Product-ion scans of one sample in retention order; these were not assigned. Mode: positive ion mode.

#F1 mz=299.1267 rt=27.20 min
50.0145	3
57.0710	4
59.9877	3
130.9392	51
153.0139	7
187.0018	100
195.7926	4
212.8907	4
243.0644	18
249.8944	5

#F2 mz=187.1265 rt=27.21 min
83.0866	15
88.0225	94
105.0488	2
128.9541	6
130.9394	5
142.0688	6
163.0187	19
181.0293	23
182.0325	2
187.1272	100

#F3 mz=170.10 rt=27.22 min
53.9302	2
55.0554	2
72.0455	36
83.0865	7
89.0719	74
114.9623	4
127.0986	2
170.0971	100

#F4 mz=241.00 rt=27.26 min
213.9933	100
223.9780	59
232.0036	64

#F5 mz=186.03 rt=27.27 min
83.0865	4
88.0225	53
128.9540	4
130.9391	3
139.0186	3
163.0187	100
181.0293	95

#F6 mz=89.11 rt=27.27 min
70.0662	100
71.0695	13
72.0454	84
72.0818	93

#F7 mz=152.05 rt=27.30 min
58.0662	12
59.0740	20
93.0704	1
152.0477	100

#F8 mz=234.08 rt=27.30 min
88.0223	21
112.0740	9
128.9540	100
144.9935	54
205.1229	11
208.2674	7
234.0764	83

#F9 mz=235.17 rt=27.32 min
117.0494	2
128.9543	33
144.9935	4
145.8504	2
166.9703	2
179.1075	7
235.1701	100

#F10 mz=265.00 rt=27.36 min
223.9776	44
241.9882	100
256.0039	29

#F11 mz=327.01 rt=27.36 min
73.9031	3
98.9850	100
113.0169	2
128.9544	3
174.9929	58
218.8342	2
244.9331	3
246.1639	2
251.0013	21
309.2599	2

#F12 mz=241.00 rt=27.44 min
84.9588	4
213.9932	100
223.9779	51
232.0038	71

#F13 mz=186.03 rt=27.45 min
83.0865	4
88.0225	53
128.9545	7
130.9394	6
139.0188	3
142.0688	3
163.0186	97
181.0293	100

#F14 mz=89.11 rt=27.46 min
68.0507	2
70.0662	100
71.0695	12
72.0455	66
72.0818	92
72.9991	2

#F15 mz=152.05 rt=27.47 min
58.0663	13
58.9363	1
59.0741	21
87.9537	1
130.8841	1
152.0479	100

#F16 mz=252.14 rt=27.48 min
54.9550	3
59.0504	3
69.0347	6
98.9850	100
104.1078	47
132.1020	7
174.9927	4
223.9780	14
241.9890	42

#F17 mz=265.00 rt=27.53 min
223.9778	43
241.9884	100
256.0042	33

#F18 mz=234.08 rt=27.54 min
52.0252	5
57.0710	5
64.9158	5
112.0742	12
128.9541	100
144.9935	61
158.0537	7
205.1225	10
234.0773	81

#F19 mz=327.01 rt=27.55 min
63.9122	2
65.0671	2
80.8815	2
91.0315	2
98.9850	100
174.9930	50
212.8840	3
244.9325	3
251.0008	16

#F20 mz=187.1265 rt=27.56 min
83.0865	16
88.0225	92
128.9541	7
130.9393	5
142.0692	3
163.0188	18
181.0294	20
182.0325	5
187.1271	100

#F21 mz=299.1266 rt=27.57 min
57.0710	3
130.9389	38
153.0142	8
187.0017	100
243.0653	19

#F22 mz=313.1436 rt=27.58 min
59.0614	4
91.0550	100
149.0242	45
169.8801	5

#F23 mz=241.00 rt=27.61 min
88.0014	6
129.0844	6
179.9562	6
213.9931	100
223.9778	57
232.0038	60

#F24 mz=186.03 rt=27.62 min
83.0865	7
88.0224	48
105.0485	2
121.0082	3
128.9540	8
130.9391	2
139.0182	6
142.0687	2
163.0186	100
181.0292	91

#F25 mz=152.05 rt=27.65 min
58.0662	13
59.0740	19
72.0100	1
135.8297	1
152.0478	100

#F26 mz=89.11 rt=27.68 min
70.0662	98
71.0695	12
72.0454	80
72.0818	100

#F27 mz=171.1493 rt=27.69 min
72.0455	25
83.0863	4
89.0719	57
114.9621	2
171.1499	100

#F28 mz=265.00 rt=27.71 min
196.9671	3
223.9778	41
241.9885	100
256.0042	31

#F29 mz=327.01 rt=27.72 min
98.9850	100
128.9543	3
174.9930	49
188.1517	2
251.0011	16
327.0117	3

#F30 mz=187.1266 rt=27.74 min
83.0865	12
88.0225	100
105.0490	2
128.9540	5
130.9393	6
142.0693	5
163.0186	19
164.0221	3
181.0295	20
187.1271	91

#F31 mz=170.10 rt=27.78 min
60.9509	2
72.0454	33
74.0170	2
83.0866	4
89.0719	70
92.0503	2
93.0583	2
111.9919	2
115.0070	2
130.9304	2
170.0971	100

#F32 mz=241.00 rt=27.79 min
61.0090	6
213.9931	100
223.9785	51
232.0042	73

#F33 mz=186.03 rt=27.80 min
83.0866	3
88.0224	50
128.9542	3
130.9393	8
139.0187	6
145.0089	2
163.0188	100
181.0294	99
182.0334	3

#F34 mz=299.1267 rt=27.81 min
50.9278	3
55.9578	3
90.0788	3
130.9390	43
142.9643	3
153.0140	9
187.0018	100
196.1343	4
212.8827	4
243.0644	16

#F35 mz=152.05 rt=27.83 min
58.0662	12
59.0740	19
66.8846	1
69.0705	1
72.9359	1
152.0478	100

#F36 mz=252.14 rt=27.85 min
54.0438	3
59.0504	6
69.0346	6
85.9178	3
98.9851	100
101.8908	4
104.1078	54
128.9540	5
132.1027	5
218.2419	4
223.9779	20
241.9882	44
242.9911	4

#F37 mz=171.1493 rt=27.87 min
72.0454	29
83.0865	6
89.0719	54
114.9620	1
171.1499	100

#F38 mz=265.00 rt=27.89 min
223.9776	43
241.9883	100
256.0039	31

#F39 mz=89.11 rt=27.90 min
70.0662	100
71.0696	14
72.0454	74
72.0818	98

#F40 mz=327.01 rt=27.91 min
88.0766	2
98.9850	100
128.9541	3
174.9930	51
251.0017	17

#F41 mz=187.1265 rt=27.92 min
83.0864	15
88.0225	100
128.9539	5
130.9389	2
142.0690	3
163.0188	20
164.0222	3
181.0294	23
182.0330	2
187.1271	89

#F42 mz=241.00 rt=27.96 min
107.0890	5
187.8875	5
212.8908	6
212.9122	7
213.9931	100
223.9777	41
232.0042	69

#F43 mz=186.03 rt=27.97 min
83.0865	7
88.0225	44
128.9535	5
130.9392	6
139.0190	2
163.0188	100
181.0294	92

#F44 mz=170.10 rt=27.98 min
72.0454	32
83.0865	8
89.0719	75
92.0500	3
93.0581	2
114.9622	2
170.0971	100

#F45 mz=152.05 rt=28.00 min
58.0663	14
59.0740	20
89.0604	1
141.9868	1
152.0479	100

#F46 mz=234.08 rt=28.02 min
79.9802	5
87.0731	5
102.9316	6
112.0740	13
128.9541	100
144.9935	72
149.0600	7
161.1335	7
234.0774	82

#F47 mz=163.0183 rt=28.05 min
53.0181	6
73.0286	7
105.0343	100
110.9482	7
136.9509	16
163.0186	65

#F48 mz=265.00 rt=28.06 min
223.9777	49
241.9884	100
256.0039	31

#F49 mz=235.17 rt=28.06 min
128.9541	33
144.9939	2
179.1070	7
235.1699	100

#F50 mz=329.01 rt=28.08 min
88.0767	3
98.9850	100
128.9539	4
174.9930	35
176.9902	18
251.0016	5
252.9983	13

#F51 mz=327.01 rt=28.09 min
98.9850	100
128.9540	3
174.9928	49
251.0013	23

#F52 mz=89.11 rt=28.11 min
68.0506	2
70.0662	100
71.0695	11
72.0454	79
72.0818	99

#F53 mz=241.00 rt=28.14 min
102.8498	5
212.8774	7
213.9933	100
223.9774	54
232.0046	76

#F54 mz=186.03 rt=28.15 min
83.0865	7
88.0226	46
128.9542	6
130.9396	3
139.0193	3
163.0188	99
181.0295	100

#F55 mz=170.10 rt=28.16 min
72.0455	29
83.0865	7
89.0719	72
92.0506	3
93.0587	3
170.0972	100

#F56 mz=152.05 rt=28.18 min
58.0663	13
59.0741	20
89.0605	1
152.0480	100

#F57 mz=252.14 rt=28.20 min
59.0504	4
60.0536	3
69.0347	7
98.9851	100
104.1078	59
174.9941	4
223.9783	18
241.9888	48

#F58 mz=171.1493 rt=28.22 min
72.0455	28
83.0865	5
89.0719	55
171.1499	100

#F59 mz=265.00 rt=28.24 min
223.9778	41
241.9884	100
256.0042	32

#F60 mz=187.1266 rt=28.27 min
83.0865	14
88.0225	98
105.0489	5
128.9543	6
130.9390	6
142.0697	5
163.0187	18
164.0219	5
181.0292	17
182.0327	2
187.1271	100

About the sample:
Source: Mesorhizobium_sp
Mass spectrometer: Q Exactive
Preparation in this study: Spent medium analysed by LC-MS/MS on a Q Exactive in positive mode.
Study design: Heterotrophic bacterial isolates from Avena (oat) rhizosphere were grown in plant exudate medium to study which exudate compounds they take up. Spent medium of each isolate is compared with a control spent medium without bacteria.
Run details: material: spent medium; strain: URHA0056; method: Q Exactive, positive mode, LC-MS/MS; treatment: bacterial isolate incubation in plant exudates
Title: Avena isolates exudates uptake
MassIVE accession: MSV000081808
